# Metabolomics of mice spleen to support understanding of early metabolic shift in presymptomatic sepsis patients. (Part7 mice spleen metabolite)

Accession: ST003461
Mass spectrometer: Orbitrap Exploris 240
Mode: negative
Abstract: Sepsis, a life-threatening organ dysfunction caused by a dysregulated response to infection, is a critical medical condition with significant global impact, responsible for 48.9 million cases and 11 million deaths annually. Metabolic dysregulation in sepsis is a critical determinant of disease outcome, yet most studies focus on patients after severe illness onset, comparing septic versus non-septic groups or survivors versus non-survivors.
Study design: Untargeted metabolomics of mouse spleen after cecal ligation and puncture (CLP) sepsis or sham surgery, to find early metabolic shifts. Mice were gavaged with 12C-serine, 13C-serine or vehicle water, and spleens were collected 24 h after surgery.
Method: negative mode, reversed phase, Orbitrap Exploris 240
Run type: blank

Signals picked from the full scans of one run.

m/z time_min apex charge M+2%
209.928 12.26 2.8e4 - -
238.859 12.26 2.7e4 - -
191.937 12.26 2.3e4 - -
494.817 12.26 2.3e4 - -
433.871 12.27 2.6e4 - -
450.842 12.27 2.6e4 - -
426.829 12.28 4.3e4 - -
89.941 12.28 3.8e4 - -
171.947 12.28 3.6e4 - -
218.952 12.28 3.5e4 - -
186.934 12.28 3.4e4 - -
463.890 12.29 4.1e4 - -
679.705 12.29 3.3e4 - -
202.929 12.29 3.2e4 - -
130.984 12.29 3.2e4 - -
130.940 12.29 2.9e4 - -
320.834 12.29 2.7e4 - -
261.881 12.29 2.7e4 - -
404.954 12.29 2.6e4 - -
162.934 12.30 4.0e4 - -
793.691 12.30 3.9e4 - -
611.718 12.30 3.7e4 - -
597.790 12.30 3.7e4 - -
173.876 12.30 3.6e4 - -
654.720 12.30 3.3e4 - -
673.742 12.31 5.8e4 - -
748.724 12.31 4.7e4 - -
250.884 12.31 4.6e4 - -
330.827 12.31 3.5e4 - -
147.935 12.31 3.3e4 - -
495.791 12.31 3.1e4 - -
407.879 12.31 3.1e4 - -
211.925 12.31 2.7e4 - -
606.788 12.31 2.5e4 - -
333.865 12.32 4.1e4 - -
357.922 12.32 3.3e4 - -
156.895 12.32 3.2e4 - -
187.873 12.32 2.7e4 - -
284.878 12.33 2.6e4 - -
500.785 12.33 2.5e4 - -
451.808 12.34 4.0e4 - -
324.846 12.34 3.6e4 - -
306.908 12.34 3.0e4 - -
348.839 12.35 3.9e4 - -
582.881 12.35 3.2e4 - -
678.796 12.35 2.9e4 - -
523.813 12.35 2.5e4 - -
257.920 12.37 4.1e4 - -
117.000 12.37 3.3e4 - -
101.981 12.37 3.2e4 - -
455.787 12.37 2.6e4 - -
166.994 12.38 4.1e4 - -
222.841 12.38 3.6e4 - -
418.846 12.38 3.6e4 - -
325.907 12.38 3.3e4 - -
454.135 12.38 3.3e4 - -
328.891 12.38 2.8e4 - -
221.843 12.38 2.7e4 - -
657.718 12.38 2.2e4 - -
175.962 12.39 6.1e4 - -
522.777 12.39 3.3e4 - -
123.911 12.39 3.0e4 - -
157.863 12.39 2.8e4 - -
136.872 12.39 2.5e4 - -
527.808 12.40 3.4e4 - -
102.933 12.41 7.9e4 - -
250.899 12.41 3.1e4 - -
367.877 12.42 2.7e4 - -
114.949 12.43 4.5e4 - -
390.873 12.43 4.2e4 - -
544.819 12.43 3.8e4 - -
344.864 12.43 3.0e4 - -
208.977 12.43 2.8e4 - -
292.883 12.43 2.6e4 - -
138.899 12.43 2.4e4 - -
667.704 12.43 2.3e4 - -
241.914 12.44 7.1e4 - -
171.947 12.44 5.3e4 - -
256.868 12.44 4.2e4 - -
147.935 12.44 3.3e4 - -
778.711 12.45 3.8e4 - -
363.882 12.45 3.6e4 - -
121.923 12.46 4.6e4 - -
483.792 12.46 2.9e4 - -
206.979 12.46 2.8e4 - -
246.908 12.46 2.6e4 - -
342.825 12.46 2.5e4 - -
294.880 12.48 4.9e4 - -
155.897 12.48 4.5e4 - -
517.780 12.48 4.1e4 - -
203.074 12.48 3.0e4 - -
89.941 12.48 2.8e4 - -
179.903 12.48 2.6e4 - -
175.961 12.49 5.3e4 - -
318.798 12.49 4.1e4 - -
314.848 12.49 3.7e4 - -
744.784 12.49 3.0e4 - -
305.910 12.49 2.7e4 - -
384.874 12.50 4.0e4 - -
132.923 12.50 4.0e4 - -
136.906 12.50 3.4e4 - -
516.822 12.50 3.1e4 - -
320.834 12.50 3.1e4 - -
535.807 12.50 2.7e4 - -
180.919 12.50 2.5e4 - -
530.792 12.51 3.9e4 - -
790.696 12.51 3.1e4 - -
191.932 12.52 4.8e4 - -
173.876 12.52 3.2e4 - -
561.866 12.52 3.1e4 - -
148.939 12.52 2.4e4 - -
617.767 12.53 4.1e4 - -
394.818 12.53 3.9e4 - -
319.890 12.53 3.8e4 - -
231.871 12.53 3.6e4 - -
678.796 12.53 3.5e4 - -
616.768 12.53 3.2e4 - -
403.849 12.53 2.9e4 - -
481.793 12.53 2.7e4 - -
570.845 12.53 2.6e4 - -
466.796 12.53 2.3e4 - -
539.860 12.53 2.2e4 - -
372.901 12.54 4.2e4 - -
355.849 12.54 3.7e4 - -
860.679 12.54 3.4e4 - -
235.918 12.54 2.7e4 - -
464.164 12.55 3.4e4 - -
131.944 12.55 3.2e4 - -
414.851 12.55 3.2e4 - -
138.900 12.55 2.4e4 - -
216.870 12.56 4.4e4 - -
365.884 12.56 3.4e4 - -
238.858 12.56 3.4e4 - -
123.911 12.56 3.3e4 - -
330.899 12.56 3.1e4 - -
211.925 12.56 2.5e4 - -
224.909 12.57 4.3e4 - -
218.952 12.57 3.9e4 - -
451.808 12.57 3.2e4 - -
114.949 12.57 3.2e4 - -
221.843 12.57 2.9e4 - -
141.913 12.58 5.6e4 - -
147.939 12.58 4.3e4 - -
669.750 12.58 3.7e4 - -
402.851 12.58 3.0e4 - -
690.750 12.58 2.9e4 - -
305.870 12.60 3.9e4 - -
482.812 12.60 2.9e4 - -
261.881 12.60 2.6e4 - -
454.135 12.60 2.5e4 - -
203.074 12.61 2.7e4 - -
474.781 12.62 4.5e4 - -
324.846 12.62 3.2e4 - -
280.869 12.62 2.8e4 - -
347.841 12.62 2.7e4 - -
257.906 12.62 2.4e4 - -
557.871 12.63 4.7e4 - -
178.960 12.63 3.8e4 - -
290.890 12.63 3.3e4 - -
285.853 12.63 3.2e4 - -
208.977 12.63 3.2e4 - -
248.922 12.63 2.9e4 - -
462.878 12.64 8.5e4 - -
154.974 12.64 3.7e4 - -
236.920 12.64 3.1e4 - -
217.872 12.64 2.9e4 - -
527.808 12.64 2.8e4 - -
481.793 12.64 2.7e4 - -
202.929 12.64 2.5e4 - -
105.017 12.64 2.4e4 - -
173.876 12.65 4.4e4 - -
541.824 12.65 3.5e4 - -
579.813 12.65 3.4e4 - -
134.988 12.65 2.9e4 - -
328.891 12.65 2.6e4 - -
518.831 12.66 5.0e4 - -
176.949 12.66 4.2e4 - -
172.894 12.66 3.7e4 - -
494.816 12.66 3.1e4 - -
276.896 12.66 3.0e4 - -
195.855 12.66 2.5e4 - -
127.942 12.67 3.9e4 - -
124.891 12.67 3.3e4 - -
539.826 12.67 3.0e4 - -
187.947 12.67 2.7e4 - -
612.749 12.67 2.6e4 - -
321.889 12.67 2.6e4 - -
146.884 12.68 4.3e4 - -
186.934 12.68 3.7e4 - -
553.876 12.68 3.2e4 - -
209.928 12.68 3.2e4 - -
141.936 12.68 3.1e4 - -
455.786 12.68 2.8e4 - -
275.880 12.68 2.7e4 - -
284.878 12.68 2.6e4 - -
259.919 12.68 2.6e4 - -
343.893 12.69 3.7e4 - -
535.807 12.69 3.5e4 - -
101.981 12.69 3.1e4 - -
561.866 12.69 2.8e4 - -
536.212 12.69 2.3e4 - -
384.874 12.70 3.5e4 - -
517.779 12.70 2.7e4 - -
340.203 12.72 3.4e4 - -
262.858 12.72 3.3e4 - -
177.952 12.72 2.8e4 - -
181.977 12.72 2.4e4 - -
102.934 12.73 8.3e4 - -
350.858 12.73 3.8e4 - -
214.880 12.73 3.7e4 - -
597.790 12.73 3.4e4 - -
493.819 12.73 3.1e4 - -
432.182 12.73 3.0e4 - -
221.843 12.73 3.0e4 - -
217.859 12.73 2.7e4 - -
498.851 12.73 2.7e4 - -
161.885 12.73 2.6e4 - -
488.808 12.73 2.6e4 - -
348.839 12.73 2.6e4 - -
766.696 12.73 2.5e4 - -
306.908 12.74 3.3e4 - -
136.872 12.74 3.0e4 - -
159.008 12.74 2.8e4 - -
530.792 12.74 2.7e4 - -
100.905 12.74 2.7e4 - -
594.838 12.75 3.6e4 - -
157.863 12.75 3.0e4 - -
585.819 12.75 2.3e4 - -
162.933 12.76 3.6e4 - -
201.866 12.76 3.6e4 - -
181.907 12.76 3.2e4 - -
259.872 12.76 3.1e4 - -
588.817 12.76 2.9e4 - -
115.957 12.76 2.9e4 - -
131.944 12.76 2.7e4 - -
462.878 12.77 8.2e4 - -
539.825 12.77 3.5e4 - -
744.785 12.77 3.1e4 - -
217.872 12.77 2.9e4 - -
318.891 12.77 2.4e4 - -
557.814 12.78 2.9e4 - -
175.962 12.79 4.7e4 - -
582.881 12.79 4.2e4 - -
218.868 12.79 3.3e4 - -
516.823 12.79 3.1e4 - -
666.842 12.79 2.5e4 - -
618.735 12.79 2.4e4 - -
202.929 12.79 2.3e4 - -
320.834 12.80 3.9e4 - -
193.840 12.80 3.3e4 - -
522.777 12.80 2.9e4 - -
756.741 12.80 2.9e4 - -
466.796 12.81 3.1e4 - -
276.896 12.84 4.3e4 - -
147.942 12.84 3.9e4 - -
667.704 12.84 3.7e4 - -
437.814 12.84 3.6e4 - -
266.896 12.85 3.9e4 - -
256.867 12.85 3.6e4 - -
256.921 12.85 3.3e4 - -
367.877 12.85 3.0e4 - -
136.872 12.85 2.9e4 - -
102.934 12.86 8.5e4 - -
260.902 12.86 3.8e4 - -
365.884 12.86 3.7e4 - -
678.797 12.86 3.5e4 - -
790.694 12.86 2.9e4 - -
208.977 12.86 2.7e4 - -
114.949 12.86 2.7e4 - -
335.881 12.86 2.7e4 - -
488.779 12.86 2.7e4 - -
236.920 12.87 2.9e4 - -
483.792 12.87 2.4e4 - -
263.866 12.88 5.1e4 - -
748.724 12.88 3.9e4 - -
187.098 12.88 3.4e4 - -
342.825 12.88 3.3e4 - -
414.851 12.88 3.1e4 - -
407.879 12.88 3.1e4 - -
451.808 12.88 2.9e4 - -
168.836 12.88 2.9e4 - -
679.705 12.88 2.6e4 - -
223.951 12.89 4.6e4 - -
372.901 12.89 4.4e4 - -
209.919 12.90 4.6e4 - -
244.884 12.90 3.6e4 - -
744.785 12.91 3.9e4 - -
306.924 12.91 3.4e4 - -
156.895 12.91 3.4e4 - -
117.000 12.91 3.4e4 - -
204.974 12.91 3.2e4 - -
187.873 12.91 3.1e4 - -
261.881 12.91 2.7e4 - -
102.957 12.91 2.7e4 - -
203.074 12.91 2.6e4 - -
104.929 12.92 5.2e4 - -
87.925 12.92 4.9e4 - -
188.888 12.92 4.8e4 - -
141.936 12.92 3.4e4 - -
222.841 12.92 2.6e4 - -
220.945 12.92 2.5e4 - -
121.905 12.93 7.5e4 - -
312.836 12.93 5.1e4 - -
271.874 12.93 4.3e4 - -
201.867 12.93 4.1e4 - -
174.952 12.93 3.7e4 - -
142.929 12.93 3.3e4 - -
860.677 12.93 3.1e4 - -
455.787 12.93 3.1e4 - -
385.163 12.93 3.1e4 - -
216.870 12.93 2.9e4 - -
561.865 12.93 2.8e4 - -
388.890 12.93 2.3e4 - -
158.939 12.95 5.0e4 - -
83.931 12.95 4.3e4 - -
357.922 12.95 4.0e4 - -
127.942 12.95 3.8e4 - -
319.890 12.95 3.4e4 - -
147.935 12.95 3.1e4 - -
308.864 12.96 4.5e4 - -
265.148 12.96 4.0e4 - -
324.908 12.96 3.7e4 - -
480.793 12.96 2.8e4 - -
553.877 12.96 2.5e4 - -
538.826 12.96 2.4e4 - -
482.810 12.96 2.2e4 - -
556.720 12.97 4.0e4 - -
550.800 12.98 3.6e4 - -
363.883 12.98 3.1e4 - -
214.926 12.98 3.0e4 - -
100.953 12.98 2.5e4 - -
162.934 12.99 3.9e4 - -
678.797 12.99 3.6e4 - -
679.705 12.99 3.2e4 - -
426.829 12.99 3.2e4 - -
394.818 12.99 3.2e4 - -
337.876 12.99 2.4e4 - -
102.934 13.00 7.7e4 - -
166.994 13.00 4.2e4 - -
330.899 13.00 3.3e4 - -
493.819 13.00 3.0e4 - -
199.851 13.00 3.0e4 - -
152.978 13.00 2.4e4 - -
454.135 13.01 8.3e4 - -
456.132 13.01 5.0e4 - -
238.859 13.01 3.6e4 - -
251.915 13.01 2.9e4 - -
608.736 13.01 2.7e4 - -
433.872 13.01 2.5e4 - -
519.779 13.02 4.0e4 - -
256.868 13.02 3.7e4 - -
193.997 13.02 3.2e4 - -
131.944 13.02 2.9e4 - -
417.849 13.03 3.4e4 - -
466.161 13.03 3.1e4 - -
466.796 13.03 2.6e4 - -
335.881 13.03 2.6e4 - -
464.164 13.04 8.4e4 - -
191.946 13.04 4.0e4 - -
89.941 13.04 3.9e4 - -
202.929 13.04 3.8e4 - -
556.720 13.04 3.7e4 - -
214.880 13.04 3.5e4 - -
766.694 13.06 3.3e4 - -
168.836 13.06 3.2e4 - -
793.691 13.06 3.0e4 - -
402.851 13.06 2.5e4 - -
184.890 13.07 3.3e4 - -
253.927 13.07 2.3e4 - -
203.074 13.08 3.2e4 - -
641.776 13.08 3.1e4 - -
181.907 13.08 3.0e4 - -
102.934 13.09 9.1e4 - -
463.890 13.09 4.5e4 - -
321.872 13.09 3.5e4 - -
535.807 13.09 3.4e4 - -
579.813 13.09 3.2e4 - -
403.850 13.09 3.1e4 - -
114.949 13.09 3.1e4 - -
128.871 13.09 2.8e4 - -
187.947 13.09 2.8e4 - -
228.897 13.09 2.4e4 - -
740.768 13.09 2.3e4 - -
186.113 13.09 2.3e4 - -
200.859 13.10 9.3e4 - -
201.866 13.10 4.6e4 - -
124.891 13.10 4.0e4 - -
611.717 13.10 3.9e4 - -
83.931 13.10 3.8e4 - -
357.922 13.10 3.4e4 - -
342.825 13.10 2.8e4 - -
507.800 13.10 2.3e4 - -
320.834 13.11 4.1e4 - -
669.749 13.11 3.4e4 - -
582.881 13.11 3.2e4 - -
744.785 13.11 3.1e4 - -
327.906 13.12 3.6e4 - -
340.203 13.12 3.4e4 - -
347.841 13.12 2.5e4 - -
172.894 13.13 4.2e4 - -
